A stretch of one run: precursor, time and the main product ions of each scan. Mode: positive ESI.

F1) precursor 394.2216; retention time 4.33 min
118.100 | 5
152.030 | 6
156.120 | 35
199.179 | 35
209.182 | 21
222.213 | 39
227.134 | 7
240.176 | 39
293.351 | 28
305.320 | 24
312.187 | 7
333.410 | 49
334.305 | 14
335.221 | 38
337.105 | 55
359.341 | 47
362.210 | 7
376.169 | 100
377.424 | 70

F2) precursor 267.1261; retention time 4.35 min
101.086 | 23
107.114 | 41
107.864 | 4
118.051 | 12
123.059 | 9
124.997 | 16
131.163 | 10
149.176 | 14
159.111 | 48
179.191 | 10
180.175 | 11
183.212 | 6
185.195 | 9
199.166 | 6
206.964 | 6
209.193 | 9
211.193 | 21
223.168 | 7
224.086 | 14
225.281 | 16
238.240 | 8
249.241 | 100

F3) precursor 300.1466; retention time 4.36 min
109.948 | 1
184.796 | 1
207.211 | 1
229.173 | 1
268.265 | 1
271.769 | 1
300.147 | 100

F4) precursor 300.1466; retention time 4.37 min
109.078 | 31
116.116 | 10
213.263 | 7
222.165 | 8
239.284 | 37
240.283 | 5
259.068 | 23
281.340 | 29
283.336 | 100

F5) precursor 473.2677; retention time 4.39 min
209.082 | 11
239.209 | 14
279.165 | 10
329.168 | 18
345.189 | 35
357.238 | 64
369.431 | 19
383.891 | 56
385.389 | 9
388.022 | 15
389.123 | 55
390.384 | 18
391.197 | 100
395.039 | 10
396.922 | 43
404.906 | 14
413.217 | 36
415.228 | 40
429.032 | 22
455.347 | 47
456.302 | 96
458.181 | 17

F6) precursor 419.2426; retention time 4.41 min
85.047 | 28
127.103 | 73
149.061 | 65
180.946 | 19
194.976 | 15
222.935 | 15
237.272 | 27
265.249 | 38
269.306 | 17
275.193 | 34
289.058 | 14
293.281 | 53
305.216 | 15
316.279 | 15
319.108 | 22
321.308 | 26
337.102 | 18
359.397 | 33
383.285 | 26
396.297 | 38
401.303 | 100
402.225 | 15

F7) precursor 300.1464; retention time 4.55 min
102.026 | 1
113.118 | 1
120.001 | 1
140.180 | 1
147.064 | 1
209.978 | 1
221.061 | 1
239.250 | 6
262.240 | 1
300.146 | 100

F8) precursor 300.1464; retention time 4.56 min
89.990 | 3
152.185 | 7
199.053 | 3
201.157 | 7
210.239 | 4
227.176 | 8
238.288 | 28
239.242 | 100
240.238 | 13
241.241 | 5
243.231 | 2
254.293 | 9
255.237 | 16
255.963 | 2
258.188 | 10
264.246 | 12
267.273 | 3
268.275 | 33
269.323 | 4
270.272 | 11
282.140 | 58
283.187 | 34

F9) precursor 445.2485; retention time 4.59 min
197.127 | 8
236.953 | 14
239.951 | 8
244.266 | 16
311.094 | 22
313.227 | 22
325.225 | 10
333.071 | 13
341.198 | 10
357.367 | 19
363.060 | 67
363.930 | 22
369.420 | 23
371.315 | 12
373.169 | 22
385.226 | 57
387.187 | 32
414.370 | 9
427.196 | 15
428.301 | 21
429.222 | 100
436.876 | 28

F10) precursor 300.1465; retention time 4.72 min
116.108 | 1
139.002 | 1
152.121 | 1
183.812 | 1
184.999 | 1
199.030 | 1
229.121 | 1
239.249 | 2
248.234 | 1
268.266 | 1
281.340 | 1
289.977 | 1
300.146 | 100

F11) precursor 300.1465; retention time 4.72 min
90.083 | 2
101.052 | 5
106.117 | 1
113.087 | 5
137.152 | 1
157.156 | 2
158.074 | 6
164.193 | 5
166.986 | 6
184.218 | 6
202.249 | 5
211.263 | 5
241.277 | 9
243.091 | 8
268.327 | 36
281.338 | 4
282.319 | 100
283.292 | 53
285.358 | 4

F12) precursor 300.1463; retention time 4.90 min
91.118 | 1
119.931 | 1
126.865 | 1
148.101 | 1
265.237 | 1
300.146 | 100

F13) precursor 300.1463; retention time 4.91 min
151.176 | 11
167.058 | 14
187.162 | 17
223.265 | 21
228.218 | 20
240.119 | 29
256.304 | 12
268.242 | 100
283.354 | 52

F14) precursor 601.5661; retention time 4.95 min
161.156 | 5
240.242 | 9
301.304 | 100
302.074 | 10
327.259 | 6
342.203 | 4
355.115 | 4
356.216 | 6
361.305 | 6
389.321 | 6
402.097 | 5
482.440 | 6
517.129 | 5
519.227 | 5
539.357 | 7
541.284 | 24
543.447 | 10
557.331 | 5
575.971 | 12
583.417 | 8
584.590 | 22
585.589 | 4

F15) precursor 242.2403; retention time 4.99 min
207.141 | 1
242.240 | 100

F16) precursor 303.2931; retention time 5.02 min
93.070 | 2
167.043 | 2
220.973 | 12
238.974 | 2
240.233 | 16
241.237 | 26
242.240 | 100
266.818 | 2
303.291 | 16

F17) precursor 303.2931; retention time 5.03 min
240.291 | 25
241.281 | 81
242.286 | 100
242.891 | 3

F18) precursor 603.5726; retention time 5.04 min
251.199 | 35
265.255 | 88
301.026 | 40
302.321 | 100
321.249 | 28
323.279 | 36
414.305 | 46
469.327 | 39
470.488 | 33
481.274 | 43
510.782 | 35
519.064 | 68
521.179 | 70
527.603 | 30
529.588 | 51
543.265 | 28
543.875 | 32
560.939 | 58
568.579 | 35
585.355 | 67
588.047 | 84
594.991 | 36

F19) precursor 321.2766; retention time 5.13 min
81.117 | 13
119.093 | 7
150.170 | 10
167.185 | 6
171.125 | 12
179.141 | 14
193.067 | 6
203.097 | 4
215.246 | 16
218.955 | 21
223.225 | 17
224.255 | 9
225.239 | 20
232.988 | 12
236.994 | 16
261.250 | 29
263.189 | 26
267.281 | 7
275.253 | 10
279.330 | 19
283.292 | 12
303.310 | 100

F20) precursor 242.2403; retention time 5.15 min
224.167 | 1
242.240 | 100

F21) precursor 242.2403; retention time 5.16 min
127.137 | 9
134.161 | 2
137.031 | 5
142.162 | 1
156.945 | 4
200.134 | 2
207.261 | 14
214.103 | 6
224.246 | 100
225.262 | 46
227.101 | 13

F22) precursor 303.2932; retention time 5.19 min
240.247 | 17
241.238 | 36
242.230 | 100

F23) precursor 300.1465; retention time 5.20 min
90.055 | 2
100.085 | 1
229.278 | 1
282.246 | 1
290.011 | 1
300.146 | 100

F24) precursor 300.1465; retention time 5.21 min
90.068 | 19
94.910 | 3
97.120 | 1
137.104 | 15
139.167 | 6
183.117 | 14
189.235 | 7
198.839 | 13
213.163 | 4
214.942 | 4
256.079 | 4
259.062 | 3
268.239 | 18
282.249 | 100
283.208 | 81

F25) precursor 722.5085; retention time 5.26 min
175.221 | 2
177.040 | 3
219.118 | 2
247.229 | 2
261.293 | 2
279.185 | 2
291.220 | 11
317.278 | 2
335.192 | 6
397.196 | 3
573.394 | 2
579.473 | 2
599.424 | 2
617.415 | 3
637.339 | 2
640.295 | 3
661.301 | 3
678.763 | 2
687.427 | 2
704.609 | 12
705.479 | 100
722.498 | 2

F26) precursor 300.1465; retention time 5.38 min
131.937 | 1
160.941 | 1
205.114 | 1
252.883 | 1
262.276 | 1
268.267 | 2
283.948 | 1
300.146 | 100

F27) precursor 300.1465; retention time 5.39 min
133.071 | 1
169.165 | 3
185.185 | 3
199.228 | 8
227.200 | 15
240.212 | 25
244.250 | 6
256.229 | 2
258.150 | 2
259.311 | 12
265.215 | 10
268.255 | 65
282.346 | 85
283.301 | 100
291.199 | 18

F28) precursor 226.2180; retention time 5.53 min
72.079 | 27
91.094 | 2
97.053 | 5
136.146 | 13
137.168 | 20
138.170 | 29
150.154 | 31
154.018 | 34
155.198 | 62
166.167 | 67
167.217 | 100
168.131 | 10
180.199 | 29
192.206 | 32
193.232 | 53
208.229 | 93
209.242 | 82

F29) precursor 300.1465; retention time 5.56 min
99.997 | 1
152.953 | 1
198.177 | 1
268.266 | 1
274.093 | 1
292.065 | 1
300.146 | 100

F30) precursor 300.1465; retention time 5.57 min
81.100 | 4
91.074 | 6
98.987 | 4
112.017 | 7
117.147 | 6
125.094 | 4
126.109 | 8
146.026 | 7
181.151 | 2
213.253 | 5
221.232 | 11
225.219 | 3
236.147 | 11
238.213 | 46
239.213 | 25
243.081 | 2
254.227 | 10
255.256 | 6
259.095 | 5
268.320 | 44
282.310 | 44
283.177 | 100

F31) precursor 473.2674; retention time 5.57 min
142.048 | 8
189.129 | 10
195.089 | 6
240.963 | 16
253.234 | 6
269.045 | 9
310.258 | 16
313.115 | 6
321.016 | 11
331.268 | 21
357.356 | 15
367.818 | 16
371.228 | 25
388.116 | 23
389.007 | 6
405.055 | 7
408.913 | 100
412.848 | 7
437.256 | 23
455.177 | 66
456.350 | 85
465.167 | 38

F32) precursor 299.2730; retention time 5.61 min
56.071 | 3
100.073 | 11
117.152 | 2
155.098 | 3
172.106 | 2
199.035 | 7
211.269 | 3
225.217 | 15
229.141 | 7
233.835 | 3
238.148 | 100
239.205 | 5
243.190 | 6
253.274 | 8
254.258 | 4
257.132 | 2
263.134 | 11
268.249 | 11
281.278 | 24

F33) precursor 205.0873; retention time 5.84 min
120.972 | 5
135.024 | 18
144.844 | 100
148.017 | 15
149.054 | 75
187.140 | 65
189.947 | 51

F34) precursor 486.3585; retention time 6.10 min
292.329 | 2
328.246 | 2
329.184 | 1
336.305 | 2
345.007 | 1
359.084 | 5
360.264 | 7
371.188 | 1
399.168 | 79
404.091 | 1
409.501 | 2
427.200 | 1
428.199 | 2
441.173 | 1
468.420 | 11
469.323 | 100

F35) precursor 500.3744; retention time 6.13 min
102.128 | 100
109.103 | 3
116.024 | 4
129.082 | 3
162.208 | 3
163.995 | 4
170.804 | 3
171.961 | 3
185.085 | 3
208.766 | 5
224.131 | 3
267.186 | 3
320.835 | 3
359.260 | 22
408.745 | 4

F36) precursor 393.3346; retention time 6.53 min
113.006 | 5
128.050 | 15
150.954 | 6
155.019 | 69
165.048 | 10
166.979 | 5
199.057 | 6
203.205 | 6
225.235 | 6
239.278 | 5
309.241 | 11
311.324 | 14
329.333 | 17
332.269 | 5
335.002 | 26
335.676 | 9
339.211 | 26
353.374 | 6
361.292 | 43
365.374 | 18
375.455 | 100
376.202 | 7

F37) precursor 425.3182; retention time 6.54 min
117.153 | 100
156.984 | 4
179.160 | 3
193.030 | 4
237.091 | 3
267.299 | 3
301.182 | 3
307.276 | 4
326.705 | 5
327.375 | 3
343.027 | 6
344.265 | 3
365.153 | 6
366.339 | 4
367.342 | 27
384.127 | 6
389.352 | 5
393.230 | 3
407.255 | 26
408.490 | 24
410.378 | 4
415.930 | 4

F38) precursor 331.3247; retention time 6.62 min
121.934 | 1
268.265 | 12
269.269 | 27
270.272 | 100

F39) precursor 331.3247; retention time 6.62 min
268.320 | 17
269.288 | 100
270.289 | 34

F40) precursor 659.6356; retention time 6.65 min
269.287 | 23
302.029 | 22
319.235 | 28
329.318 | 21
330.351 | 39
331.304 | 34
353.297 | 21
390.791 | 18
459.288 | 30
460.300 | 19
489.092 | 17
507.279 | 23
515.651 | 30
516.434 | 25
574.429 | 19
577.241 | 38
596.238 | 17
599.493 | 21
601.246 | 28
615.522 | 15
641.562 | 100
642.511 | 61

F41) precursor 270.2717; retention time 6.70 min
113.108 | 2
128.887 | 2
136.160 | 32
137.124 | 34
156.162 | 3
181.066 | 10
183.155 | 45
184.225 | 41
194.164 | 26
210.174 | 21
212.187 | 95
213.194 | 8
228.006 | 39
233.957 | 20
235.116 | 47
241.284 | 88
252.190 | 100
253.215 | 44

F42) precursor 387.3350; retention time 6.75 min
85.105 | 3
117.143 | 3
188.184 | 4
195.095 | 1
225.279 | 3
234.227 | 3
247.071 | 6
271.324 | 4
289.740 | 4
302.268 | 2
329.155 | 100
329.761 | 7
331.260 | 3
370.383 | 9

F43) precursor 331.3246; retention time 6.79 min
268.265 | 12
269.269 | 28
270.272 | 100

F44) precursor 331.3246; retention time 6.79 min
268.266 | 15
269.287 | 67
270.279 | 100

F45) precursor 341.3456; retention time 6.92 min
84.089 | 100
85.051 | 41
86.121 | 2
108.129 | 1
112.091 | 2
114.091 | 19
115.090 | 9
241.304 | 2
323.380 | 9

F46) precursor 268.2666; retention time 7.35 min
72.083 | 58
73.097 | 35
124.141 | 47
128.982 | 51
131.138 | 100
134.030 | 31
137.937 | 47
187.147 | 41
204.150 | 56
211.263 | 83
226.281 | 34
240.265 | 74

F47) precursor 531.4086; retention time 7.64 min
104.108 | 4
105.111 | 1
184.075 | 100
184.098 | 2
185.078 | 38
186.079 | 26
513.399 | 2
531.407 | 2

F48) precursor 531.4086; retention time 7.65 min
124.942 | 2
184.022 | 100
185.014 | 35
186.014 | 14
472.320 | 2
511.500 | 3
512.402 | 65
513.403 | 47

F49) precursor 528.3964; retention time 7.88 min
93.871 | 3
97.870 | 3
104.108 | 48
111.987 | 3
123.044 | 3
139.161 | 3
184.074 | 100
254.721 | 3
324.004 | 4
331.915 | 4
374.196 | 3
383.202 | 3
428.012 | 3
459.905 | 3
511.387 | 20

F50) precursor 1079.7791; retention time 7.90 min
104.108 | 66
146.983 | 3
184.075 | 1
346.335 | 2
491.304 | 2
492.311 | 100
492.415 | 1
493.314 | 2
543.420 | 1
551.385 | 46

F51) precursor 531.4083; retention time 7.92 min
104.108 | 45
105.111 | 11
184.044 | 1
184.075 | 100
185.078 | 29
186.079 | 9
258.112 | 2
347.339 | 2
512.395 | 9
513.398 | 3
531.410 | 10

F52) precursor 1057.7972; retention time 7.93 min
104.108 | 60
125.001 | 1
184.075 | 85
184.099 | 1
258.112 | 3
346.336 | 2
511.392 | 15
528.396 | 2
529.403 | 100
529.521 | 1
530.406 | 5
543.418 | 1

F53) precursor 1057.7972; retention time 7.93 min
510.791 | 1
511.517 | 14
528.651 | 6
529.706 | 100
530.537 | 1
543.484 | 5
632.510 | 22

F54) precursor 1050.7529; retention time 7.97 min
104.108 | 73
125.001 | 1
184.074 | 100
258.112 | 3
339.291 | 1
504.348 | 9
511.393 | 9
522.358 | 58
523.364 | 1
528.394 | 1
529.402 | 58

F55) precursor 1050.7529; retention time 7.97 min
504.409 | 16
511.373 | 15
522.328 | 97
523.339 | 3
528.451 | 4
529.345 | 100
536.387 | 5
543.380 | 7
625.364 | 24
632.414 | 25
991.672 | 2

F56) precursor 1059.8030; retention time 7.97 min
104.108 | 90
105.111 | 17
125.001 | 2
184.075 | 100
185.078 | 22
186.080 | 6
258.111 | 3
425.853 | 2
449.213 | 2
492.310 | 10
511.393 | 6
512.394 | 12
513.398 | 4
529.402 | 51
530.406 | 78
531.409 | 46
551.387 | 4
639.870 | 2
662.120 | 2
683.768 | 2
783.317 | 2
934.121 | 2

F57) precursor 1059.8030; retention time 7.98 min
454.349 | 1
492.327 | 2
511.363 | 10
512.357 | 13
513.491 | 11
529.368 | 65
530.403 | 100
531.392 | 70
532.192 | 2
543.385 | 6
544.457 | 6
545.436 | 4
551.349 | 10
552.165 | 1
632.493 | 16
633.519 | 19
634.528 | 18
999.679 | 2
1000.786 | 2

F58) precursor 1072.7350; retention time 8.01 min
104.108 | 100
133.936 | 3
146.983 | 7
200.182 | 3
225.050 | 3
276.304 | 3
299.301 | 3
301.753 | 3
324.011 | 3
371.414 | 3
413.726 | 3
467.491 | 3
485.266 | 62
492.310 | 70
492.371 | 3
499.573 | 3
544.339 | 32
546.452 | 3
551.384 | 28
624.149 | 3
710.833 | 3
859.968 | 3

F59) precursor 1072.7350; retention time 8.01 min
485.184 | 26
486.104 | 2
492.349 | 17
536.433 | 8
543.419 | 7
544.288 | 88
545.242 | 3
551.272 | 100
625.490 | 4
632.557 | 4
812.404 | 2
969.508 | 3
1012.691 | 2
1040.619 | 2
1054.757 | 1

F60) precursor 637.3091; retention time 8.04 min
525.265 | 13
581.156 | 84
581.869 | 100

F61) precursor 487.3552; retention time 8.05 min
346.684 | 100
426.390 | 8
469.217 | 54
469.943 | 64

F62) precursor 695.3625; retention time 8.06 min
184.053 | 15
185.098 | 10
338.166 | 10
351.376 | 9
432.329 | 11
453.430 | 7
457.126 | 10
463.438 | 8
503.447 | 9
531.351 | 27
551.522 | 24
581.198 | 7
592.407 | 9
613.297 | 100
634.337 | 15
635.310 | 34
637.351 | 20
637.959 | 9
649.480 | 8
663.508 | 16
676.406 | 16
677.392 | 26

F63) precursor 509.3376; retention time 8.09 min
367.333 | 1
368.320 | 5
386.327 | 1
447.463 | 4
465.517 | 5
466.544 | 100
491.291 | 11

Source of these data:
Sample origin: Homo sapiens
Acquired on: LTQ Orbitrap Velos
Preparation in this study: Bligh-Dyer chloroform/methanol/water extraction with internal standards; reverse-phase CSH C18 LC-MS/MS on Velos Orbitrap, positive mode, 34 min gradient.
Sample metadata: treatment: viral protein NSP5 plasmid; strain: HEK293T; material: cells; time: 48 h
Dataset: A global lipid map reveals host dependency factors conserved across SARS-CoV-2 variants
